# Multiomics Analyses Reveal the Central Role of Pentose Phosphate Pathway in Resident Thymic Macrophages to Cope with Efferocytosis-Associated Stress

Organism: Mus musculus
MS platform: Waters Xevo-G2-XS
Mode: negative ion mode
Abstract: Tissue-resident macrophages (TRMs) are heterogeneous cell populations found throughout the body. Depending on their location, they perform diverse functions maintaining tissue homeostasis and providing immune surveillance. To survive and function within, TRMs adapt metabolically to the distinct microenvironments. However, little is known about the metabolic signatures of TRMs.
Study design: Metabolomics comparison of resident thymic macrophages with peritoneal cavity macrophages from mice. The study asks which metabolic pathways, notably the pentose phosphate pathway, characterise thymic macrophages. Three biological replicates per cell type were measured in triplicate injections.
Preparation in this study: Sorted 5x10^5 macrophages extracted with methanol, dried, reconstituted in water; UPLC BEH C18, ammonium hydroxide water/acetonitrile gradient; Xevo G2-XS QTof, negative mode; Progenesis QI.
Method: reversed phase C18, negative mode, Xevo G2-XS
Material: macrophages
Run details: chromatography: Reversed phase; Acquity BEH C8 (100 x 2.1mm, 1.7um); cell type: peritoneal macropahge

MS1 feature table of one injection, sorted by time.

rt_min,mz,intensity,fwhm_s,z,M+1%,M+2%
5.01,332.270,2.3e5,34,-,-,-
5.01,377.272,4.7e4,16,-,-,-
5.03,333.266,6.7e4,29,-,-,-
5.06,149.995,2.4e4,19,-,-,-
5.11,283.264,3.0e6,6,1,18,-
5.11,331.267,1.2e6,32,-,-,-
5.11,311.295,2.9e5,3,-,-,-
5.19,325.183,6.0e4,57,-,-,-
5.19,339.199,4.7e4,8,-,-,-
5.21,265.147,1.4e5,57,-,-,-
5.21,722.512,5.3e4,8,-,-,-
5.28,883.532,6.9e5,4,-,-,-
5.30,859.529,1.8e5,5,-,-,-
5.38,885.549,4.1e6,4,1,49,12
5.41,747.516,7.4e5,6,1,37,-
5.44,746.512,1.8e5,5,-,-,-
5.51,790.538,7.3e4,6,-,-,-
5.51,339.199,3.4e4,34,-,-,-
5.63,871.581,7.9e3,5,-,-,-
5.69,585.351,3.9e4,8,1,22,-
5.79,149.994,5.1e4,46,-,-,-
5.81,158.912,6.8e3,29,-,-,-
5.84,350.125,6.9e3,8,-,-,-
5.84,160.911,6.6e3,21,-,-,-
5.86,293.178,2.7e4,33,-,-,-
5.86,146.966,8.6e3,29,-,-,-
5.86,297.153,7.0e3,11,-,-,-
5.87,326.186,7.3e3,17,-,-,-
5.94,135.971,1.2e5,52,-,-,-
5.94,311.168,3.9e4,38,-,-,-
5.94,178.842,2.3e4,39,-,-,-
5.94,118.924,1.8e4,38,-,-,-
5.94,116.929,1.5e4,37,-,-,-
5.94,266.150,1.4e4,31,-,-,-
5.94,176.843,1.4e4,36,-,-,-
5.98,297.154,6.5e3,9,-,-,-
6.06,98.949,7.4e3,14,-,-,-
6.11,821.496,5.5e4,8,1,46,-
6.24,135.945,2.0e5,4,-,-,-
6.24,753.547,9.8e4,3,-,-,-
6.24,795.591,9.5e4,3,-,-,-
6.31,162.960,1.4e4,5,-,-,-
6.31,135.971,1.3e4,9,-,-,-
6.35,146.966,2.1e4,24,-,-,-
6.41,253.217,1.1e4,4,-,-,-
6.41,194.906,4.2e3,8,-,-,-
6.67,176.843,4.5e3,63,-,-,-
6.67,118.009,3.6e3,25,-,-,-
6.67,180.840,3.4e3,42,-,-,-
6.79,194.952,3.6e3,66,-,-,-
6.81,254.919,3.4e3,74,-,-,-
6.83,96.978,2.7e3,48,-,-,-
6.92,95.980,2.6e3,38,-,-,-
7.00,172.963,8.6e3,79,-,-,-
7.17,117.929,2.2e3,19,-,-,-
7.43,192.911,1.9e3,17,-,-,-
7.58,194.945,2.2e3,10,-,-,-
7.58,162.960,1.8e3,69,-,-,-
7.70,194.951,2.0e3,27,-,-,-
7.83,146.966,1.8e3,15,-,-,-
7.83,180.839,1.7e3,13,-,-,-
8.11,180.840,1.5e3,13,-,-,-
8.33,180.840,1.7e3,9,-,-,-
8.74,192.911,1.6e3,14,-,-,-
8.82,95.980,2.0e3,73,-,-,-
